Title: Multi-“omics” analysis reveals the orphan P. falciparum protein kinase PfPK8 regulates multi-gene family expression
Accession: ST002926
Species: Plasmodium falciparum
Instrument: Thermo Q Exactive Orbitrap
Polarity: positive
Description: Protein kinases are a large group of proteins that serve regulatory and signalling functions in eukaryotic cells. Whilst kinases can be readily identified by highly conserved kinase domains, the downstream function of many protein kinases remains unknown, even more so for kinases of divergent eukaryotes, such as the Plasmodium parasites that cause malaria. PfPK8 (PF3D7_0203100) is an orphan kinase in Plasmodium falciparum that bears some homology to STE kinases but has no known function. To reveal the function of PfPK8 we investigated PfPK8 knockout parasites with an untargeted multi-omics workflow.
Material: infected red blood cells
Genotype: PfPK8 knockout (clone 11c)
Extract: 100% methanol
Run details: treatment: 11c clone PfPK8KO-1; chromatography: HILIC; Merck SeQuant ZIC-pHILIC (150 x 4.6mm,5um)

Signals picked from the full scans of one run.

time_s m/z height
233 388.306 3.0e5
233 922.289 2.7e5
233 502.316 1.4e6
233 371.100 1.2e6
233 883.608 9.6e5
233 87.062 7.1e5
233 429.088 6.5e5
233 299.258 5.9e5
233 89.618 3.3e5
233 402.321 3.2e5
234 521.118 9.2e5
234 87.287 9.1e5
234 485.288 6.9e5
234 90.066 6.0e5
235 906.258 7.7e5
235 823.603 7.4e5
235 372.102 6.5e5
235 981.279 5.8e5
235 556.174 3.3e5
237 830.568 7.7e5
237 820.585 7.0e5
237 189.892 6.7e5
237 360.274 3.4e5
238 822.600 1.5e6
238 447.099 1.3e6
238 778.536 1.2e6
238 392.287 9.5e5
238 480.156 7.6e5
238 681.518 7.4e5
238 980.278 7.4e5
238 463.130 6.2e5
238 287.222 3.5e5
239 804.552 1.3e6
239 89.954 1.1e6
239 86.728 1.0e6
239 758.427 9.9e5
239 86.839 3.9e5
239 92.733 3.6e5
239 189.640 3.3e5
240 297.082 1.1e6
240 271.226 8.4e5
240 273.205 4.9e5
240 346.258 4.2e5
240 89.730 2.7e5
241 87.287 1.5e6
241 90.066 1.1e6
241 85.842 4.0e5
242 87.063 1.4e6
242 793.559 6.7e5
242 765.526 3.9e5
244 798.601 1.4e6
244 758.715 1.3e6
244 318.227 1.0e6
244 190.394 3.8e5
245 259.190 9.1e5
245 90.178 3.5e5
246 678.506 1.4e6
246 762.518 5.1e5
246 332.119 4.4e5
247 304.211 1.2e6
247 87.846 4.6e5
248 389.112 9.2e5
248 245.174 8.8e5
248 184.067 4.5e5
249 690.504 9.2e5
250 122.096 4.0e5
251 692.523 1.4e6
251 231.158 9.8e5
252 86.066 1.2e6
252 778.597 8.6e5
253 708.545 1.2e6
253 290.195 9.5e5
253 279.159 8.2e5
253 224.063 3.9e5
254 608.386 4.1e5
255 646.856 7.4e5
255 697.439 4.6e5
255 268.189 4.3e5
256 184.074 9.0e5
256 788.466 6.7e5
257 705.220 1.5e6
257 616.947 1.1e6
257 686.563 1.1e6
257 661.529 9.9e5
258 217.143 1.2e6
258 680.929 1.2e6
258 617.058 1.1e6
258 702.942 1.1e6
258 640.703 1.0e6
258 690.880 9.8e5
258 729.579 7.6e5
258 371.264 3.8e5
258 627.496 1.3e6
258 741.464 1.2e6
258 607.495 9.8e5
258 681.515 9.1e5
258 624.214 8.4e5
259 715.228 1.5e6
259 652.412 1.3e6
259 709.891 1.0e6
